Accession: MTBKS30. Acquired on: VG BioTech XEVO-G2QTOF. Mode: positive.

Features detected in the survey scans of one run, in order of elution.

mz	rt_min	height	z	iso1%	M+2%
255.217	10.53	1.3e2	-	-	-
188.957	10.53	2.0e2	-	-	-
112.518	10.54	4.2e2	-	-	-
130.049	10.54	2.5e2	-	-	-
355.108	10.55	1.3e2	-	-	-
110.022	10.55	1.6e2	-	-	-
149.022	10.55	1.3e2	-	-	-
110.016	10.56	1.3e2	-	-	-
355.094	10.57	1.8e2	-	-	-
142.989	10.57	1.4e2	-	-	-
156.989	10.57	1.5e2	-	-	-
195.991	10.57	1.4e2	-	-	-
223.987	10.60	3.8e2	-	-	-
267.267	10.60	3.3e2	-	-	-
141.982	10.60	2.7e2	-	-	-
284.271	10.60	1.6e2	-	-	-
142.122	10.60	1.4e2	-	-	-
163.035	10.61	2.3e2	-	-	-
91.508	10.62	1.5e2	-	-	-
284.908	10.63	1.8e2	-	-	-
186.986	10.64	2.5e2	-	-	-
140.998	10.65	2.5e2	-	-	-
141.977	10.65	2.1e2	-	-	-
267.268	10.65	2.7e2	-	-	-
182.958	10.65	2.3e2	-	-	-
85.074	10.65	1.3e2	-	-	-
186.980	10.65	3.6e2	-	-	-
182.965	10.66	2.1e2	-	-	-
165.985	10.66	1.4e2	-	-	-
158.115	10.66	1.4e2	-	-	-
283.255	10.66	1.8e2	-	-	-
111.520	10.67	4.8e2	-	-	-
156.987	10.67	1.4e2	-	-	-
149.931	10.68	2.1e2	-	-	-
284.265	10.68	1.6e2	-	-	-
279.231	10.68	1.6e2	-	-	-
156.991	10.68	1.4e2	-	-	-
284.912	10.69	2.6e2	-	-	-
149.928	10.69	1.7e2	-	-	-
131.534	10.70	2.1e2	-	-	-
171.148	10.70	1.5e2	-	-	-
112.520	10.70	3.2e2	-	-	-
147.929	10.70	2.0e2	-	-	-
160.984	10.70	2.0e2	-	-	-
141.982	10.71	3.5e2	-	-	-
85.075	10.71	2.1e2	-	-	-
160.981	10.71	1.7e2	-	-	-
102.126	10.71	1.3e2	-	-	-
139.987	10.71	5.8e2	-	-	-
90.506	10.71	5.0e2	-	-	-
91.504	10.71	2.7e2	-	-	-
143.958	10.71	1.8e2	-	-	-
91.500	10.72	2.3e2	-	-	-
190.958	10.72	1.8e2	-	-	-
156.990	10.72	1.7e2	-	-	-
113.017	10.73	3.1e2	-	-	-
112.518	10.73	3.3e2	-	-	-
186.981	10.73	3.2e2	-	-	-
188.951	10.73	1.8e2	-	-	-
128.108	10.73	1.6e2	-	-	-
354.414	10.73	1.9e2	-	-	-
255.233	10.73	1.5e2	-	-	-
648.207	10.74	2.1e2	-	-	-
101.069	10.74	2.1e2	-	-	-
140.999	10.74	1.6e2	-	-	-
149.929	10.74	1.5e2	-	-	-
158.961	10.74	1.3e2	-	-	-
284.907	10.74	2.5e2	-	-	-
132.530	10.74	2.0e2	-	-	-
195.997	10.74	1.4e2	-	-	-
254.155	10.74	1.2e2	-	-	-
163.039	10.77	2.6e2	-	-	-
110.019	10.77	2.3e2	-	-	-
188.960	10.77	1.8e2	-	-	-
91.501	10.77	1.6e2	-	-	-
102.128	10.77	1.6e2	-	-	-
225.169	10.77	1.8e2	-	-	-
158.116	10.77	1.6e2	-	-	-
140.989	10.78	1.3e2	-	-	-
283.267	10.78	4.8e2	-	-	-
163.035	10.78	3.2e2	-	-	-
283.253	10.78	1.9e2	-	-	-
130.157	10.78	1.5e2	-	-	-
147.930	10.78	1.3e2	-	-	-
101.073	10.78	1.9e2	-	-	-
284.267	10.78	1.5e2	-	-	-
171.149	10.79	1.9e2	-	-	-
281.246	10.79	1.7e2	-	-	-
265.251	10.79	1.7e2	-	-	-
608.268	10.80	2.9e2	-	-	-
449.111	10.80	1.5e2	-	-	-
130.050	10.81	2.3e2	-	-	-
163.035	10.81	1.8e2	-	-	-
284.912	10.81	1.6e2	-	-	-
149.934	10.81	1.5e2	-	-	-
452.393	10.81	1.6e2	-	-	-
226.183	10.81	1.3e2	-	-	-
608.250	10.82	3.3e2	-	-	-
153.138	10.82	1.4e2	-	-	-
524.377	10.82	1.4e2	-	-	-
139.989	10.83	2.1e2	-	-	-
353.090	10.83	1.6e2	-	-	-
112.020	10.83	2.7e2	-	-	-
408.371	10.83	1.5e2	-	-	-
336.325	10.84	1.8e2	-	-	-
101.067	10.85	1.7e2	-	-	-
149.020	10.85	1.3e2	-	-	-
377.334	10.85	1.8e2	-	-	-
275.254	10.85	1.4e2	-	-	-
153.126	10.86	3.5e2	-	-	-
263.240	10.86	3.1e2	-	-	-
226.175	10.86	2.3e2	-	-	-
163.040	10.86	1.9e2	-	-	-
363.310	10.86	1.6e2	-	-	-
269.275	10.86	1.6e2	-	-	-
465.371	10.86	1.6e2	-	-	-
223.983	10.86	2.0e2	-	-	-
247.242	10.86	1.6e2	-	-	-
679.426	10.86	1.6e2	-	-	-
263.235	10.87	3.9e2	-	-	-
284.275	10.87	2.8e2	-	-	-
137.133	10.87	1.7e2	-	-	-
449.100	10.87	1.7e2	-	-	-
570.473	10.87	1.3e2	-	-	-
213.222	10.87	1.3e2	-	-	-
223.991	10.88	2.8e2	-	-	-
381.080	10.88	2.6e2	-	-	-
227.203	10.88	2.4e2	-	-	-
199.168	10.88	2.3e2	-	-	-
702.528	10.88	1.7e2	-	-	-
97.101	10.88	1.6e2	-	-	-
253.216	10.88	1.3e2	-	-	-
509.407	10.89	3.0e2	-	-	-
422.387	10.89	2.6e2	-	-	-
482.414	10.89	2.6e2	-	-	-
606.245	10.89	2.5e2	-	-	-
109.101	10.89	1.7e2	-	-	-
438.387	10.89	1.4e2	-	-	-
465.383	10.89	3.1e2	-	-	-
443.333	10.89	1.8e2	-	-	-
182.963	10.89	1.8e2	-	-	-
282.280	10.89	1.8e2	-	-	-
326.372	10.89	1.5e2	-	-	-
570.441	10.89	1.3e2	-	-	-
297.242	10.90	4.6e2	-	-	-
249.257	10.90	4.5e2	-	-	-
449.112	10.90	3.3e2	-	-	-
352.316	10.90	2.1e2	-	-	-
259.205	10.90	2.0e2	-	-	-
509.176	10.90	1.8e2	-	-	-
95.084	10.90	1.4e2	-	-	-
184.984	10.90	1.4e2	-	-	-
459.301	10.93	5.7e2	-	-	-
181.121	10.93	4.6e2	-	-	-
249.252	10.93	4.2e2	-	-	-
635.412	10.93	3.8e2	-	-	-
130.158	10.93	3.2e2	-	-	-
614.487	10.93	3.1e2	-	-	-
679.443	10.93	2.9e2	-	-	-
109.523	10.93	2.4e2	-	-	-
123.116	10.93	2.2e2	-	-	-
383.256	10.93	1.9e2	-	-	-
483.399	10.93	1.7e2	-	-	-
187.127	10.93	1.4e2	-	-	-
321.220	10.93	1.3e2	-	-	-
282.274	10.93	1.2e2	-	-	-
415.283	10.94	4.7e2	1	35	-
526.432	10.94	4.2e2	1	37	-
591.383	10.94	3.9e2	-	-	-
422.380	10.94	3.4e2	-	-	-
279.157	10.94	2.7e2	-	-	-
411.214	10.94	2.1e2	-	-	-
599.402	10.94	2.1e2	-	-	-
185.153	10.94	1.6e2	-	-	-
615.400	10.94	1.6e2	-	-	-
207.158	10.94	1.5e2	-	-	-
439.375	10.94	1.4e2	-	-	-
110.020	10.95	5.2e2	-	-	-
482.406	10.95	4.9e2	1	28	-
591.395	10.95	4.5e2	1	43	-
422.354	10.95	4.0e2	-	-	-
599.420	10.95	3.2e2	-	-	-
279.234	10.95	3.0e2	-	-	-
633.410	10.95	2.8e2	-	-	-
295.224	10.95	2.7e2	-	-	-
151.096	10.95	2.4e2	-	-	-
223.987	10.95	2.3e2	-	-	-
158.121	10.95	2.2e2	-	-	-
124.084	10.95	2.0e2	-	-	-
504.340	10.95	1.8e2	-	-	-
631.397	10.95	1.7e2	-	-	-
245.119	10.95	1.5e2	-	-	-
711.378	10.95	1.4e2	-	-	-
149.023	10.96	5.4e2	1	15	-
438.378	10.96	4.6e2	-	-	-
570.455	10.96	3.8e2	-	-	-
268.083	10.96	2.7e2	-	-	-
635.425	10.96	2.0e2	-	-	-
235.139	10.96	1.7e2	-	-	-
202.180	10.96	1.6e2	-	-	-
